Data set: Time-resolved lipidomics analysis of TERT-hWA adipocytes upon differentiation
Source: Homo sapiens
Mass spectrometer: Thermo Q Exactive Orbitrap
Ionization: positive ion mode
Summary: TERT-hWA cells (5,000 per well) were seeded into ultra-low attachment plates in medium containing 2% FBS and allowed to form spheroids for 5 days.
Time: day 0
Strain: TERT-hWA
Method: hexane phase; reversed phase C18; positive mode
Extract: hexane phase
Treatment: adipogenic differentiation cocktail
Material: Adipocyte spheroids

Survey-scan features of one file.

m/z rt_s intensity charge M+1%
482.3701 170 4.4e4 - -
544.7569 170 2.0e4 - -
428.3376 173 5.3e4 - -
438.3441 173 4.1e4 - -
283.1906 173 3.3e4 - -
442.3175 173 2.5e4 - -
488.7985 173 2.4e4 - -
340.2847 173 2.4e4 - -
615.4879 175 4.9e4 - -
436.3641 175 4.7e4 - -
378.3004 175 3.1e4 - -
294.1701 175 1.8e4 - -
264.8527 175 1.8e4 - -
313.1622 175 1.7e4 - -
388.2710 178 1.2e5 - -
648.4691 178 7.4e4 - -
321.2424 178 7.0e4 - -
412.3425 178 6.9e4 - -
384.3114 178 5.5e4 - -
394.3173 178 4.4e4 - -
398.2906 178 4.1e4 - -
474.3590 178 4.0e4 - -
510.4009 181 6.2e4 - -
352.2336 181 3.0e4 - -
350.2909 181 2.2e4 - -
285.3347 181 2.1e4 - -
287.1546 181 2.1e4 - -
544.3853 184 6.0e4 - -
430.8411 184 5.6e4 - -
285.0638 184 3.1e4 - -
442.8280 184 2.5e4 - -
360.2086 184 2.3e4 - -
350.2542 184 1.7e4 - -
387.1555 184 1.7e4 - -
508.1894 186 2.0e5 - -
604.4428 186 1.7e5 - -
430.3169 186 1.6e5 - -
480.1580 186 1.3e5 1 38
323.2218 186 1.0e5 - -
386.2906 186 1.0e5 - -
392.3373 186 8.1e4 - -
510.1863 186 5.3e4 - -
416.3016 186 3.9e4 - -
374.8395 186 3.8e4 - -
295.1521 186 1.6e4 - -
306.2430 189 1.7e5 - -
466.3748 189 7.6e4 - -
321.2061 189 2.7e4 - -
346.2955 189 2.5e4 - -
629.5034 189 2.3e4 - -
271.1156 189 1.8e4 - -
463.1314 192 1.1e5 1 41
500.3592 192 7.0e4 - -
298.3472 192 4.0e4 - -
485.1133 192 3.9e4 - -
378.8387 192 2.9e4 - -
309.2837 192 2.3e4 - -
366.2641 192 2.2e4 - -
289.2528 194 1.2e5 - -
363.3107 194 1.1e5 - -
509.1899 194 8.0e4 - -
356.3890 194 2.8e4 - -
401.4107 194 2.7e4 - -
314.2327 194 2.6e4 - -
550.8442 194 2.1e4 - -
420.2601 194 2.0e4 - -
320.2799 197 1.2e5 - -
336.2902 197 8.2e4 - -
348.3111 197 8.2e4 - -
313.2140 197 6.5e4 - -
273.2213 197 5.1e4 - -
327.3818 197 3.2e4 - -
352.3216 197 2.8e4 - -
392.2654 197 2.3e4 - -
364.1756 197 2.0e4 - -
422.3483 199 9.5e4 - -
456.3327 199 9.5e4 - -
358.2956 199 8.3e4 - -
313.2373 199 7.2e4 - -
432.2764 199 6.9e4 - -
359.2542 199 4.2e4 - -
267.1207 199 2.5e4 - -
375.8447 199 2.4e4 - -
564.8153 199 2.1e4 - -
326.2541 199 1.6e4 - -
253.1802 202 1.3e5 - -
365.3461 202 8.0e4 - -
271.0330 202 4.9e4 - -
341.2669 202 4.8e4 - -
432.3691 202 4.4e4 - -
298.2375 202 3.7e4 - -
453.3414 202 2.8e4 - -
342.3370 202 2.5e4 - -
292.1504 202 1.9e4 - -
391.1075 202 1.8e4 - -
409.2930 205 3.5e4 - -
659.5142 205 3.3e4 - -
432.8381 205 2.0e4 - -
496.8269 205 1.9e4 - -
418.3170 208 1.5e5 - -
390.2856 208 1.4e5 - -
552.7888 208 3.3e4 - -
688.7633 208 2.0e4 - -
311.2561 210 1.7e5 1 14
448.3641 210 1.4e5 - -
284.3315 210 1.0e5 - -
412.3063 210 9.6e4 - -
378.3219 210 9.2e4 - -
390.3005 210 7.4e4 - -
307.8572 210 3.6e4 - -
457.2778 210 3.2e4 - -
291.1955 210 3.2e4 - -
262.2532 210 2.8e4 - -
344.3163 210 2.7e4 - -
269.1750 210 2.6e4 - -
311.1469 210 2.4e4 - -
378.3359 210 2.2e4 - -
474.7721 213 2.8e4 - -
684.8044 213 2.7e4 - -
318.2428 213 2.7e4 - -
371.1017 213 2.5e4 - -
446.3483 216 5.4e4 - -
444.2874 216 3.6e4 - -
368.8100 216 2.1e4 - -
333.3002 218 1.3e5 - -
682.3640 218 1.2e5 1 42
654.3329 218 1.1e5 1 35
411.1726 218 5.5e4 - -
428.1993 218 3.8e4 - -
430.3898 218 3.7e4 - -
576.8449 218 3.4e4 - -
388.3426 218 3.4e4 - -
492.8850 218 3.3e4 - -
436.3643 218 2.4e4 - -
672.7781 218 2.2e4 - -
375.1959 221 1.8e5 - -
420.2537 221 1.1e5 - -
456.2305 221 1.0e5 1 30
368.2800 221 6.1e4 - -
539.3198 221 4.6e4 - -
389.2690 221 3.7e4 - -
428.2801 221 3.3e4 - -
396.3115 221 3.1e4 - -
376.2336 221 2.7e4 - -
287.2368 221 2.7e4 - -
346.2957 221 2.6e4 - -
394.2963 221 2.6e4 - -
328.2483 221 2.1e4 - -
391.3422 221 2.0e4 - -
452.3376 224 9.0e4 - -
456.3691 224 8.1e4 - -
380.2797 224 7.1e4 - -
400.8280 224 6.0e4 - -
418.8100 224 3.6e4 - -
536.8033 224 3.5e4 - -
486.7979 224 3.4e4 - -
535.4014 224 3.2e4 - -
566.8146 224 2.6e4 - -
460.7836 224 2.6e4 - -
406.2449 224 2.2e4 - -
422.3848 226 8.1e4 - -
334.2954 226 4.8e4 - -
334.8372 226 3.9e4 - -
402.3008 226 3.5e4 - -
427.2459 226 3.2e4 - -
505.8629 226 3.1e4 - -
269.1365 226 2.9e4 - -
313.1622 226 2.1e4 - -
508.8576 229 4.5e4 - -
582.2081 229 4.5e4 - -
335.2559 229 2.7e4 - -
554.7859 229 2.6e4 - -
323.1905 229 2.2e4 - -
430.4093 229 2.1e4 - -
328.3577 232 1.6e5 - -
716.5525 232 4.4e4 - -
385.2354 232 4.3e4 - -
377.3266 232 4.2e4 - -
555.1775 232 4.0e4 - -
630.8056 232 3.7e4 - -
447.9048 232 3.5e4 - -
604.7907 232 2.8e4 - -
760.8227 232 2.8e4 - -
698.7924 232 2.4e4 - -
496.8272 232 2.3e4 - -
311.2948 232 2.2e4 - -
304.8947 237 1.2e5 - -
672.5268 237 9.2e4 - -
450.3218 237 8.8e4 - -
422.2905 237 7.5e4 - -
440.8699 237 7.3e4 - -
316.2485 237 4.9e4 - -
276.1194 237 4.9e4 - -
436.2625 237 4.4e4 - -
420.8118 237 3.9e4 - -
310.2231 237 3.5e4 - -
265.1801 237 3.3e4 - -
688.7635 237 3.1e4 - -
285.2214 237 2.6e4 - -
450.2828 240 1.7e5 - -
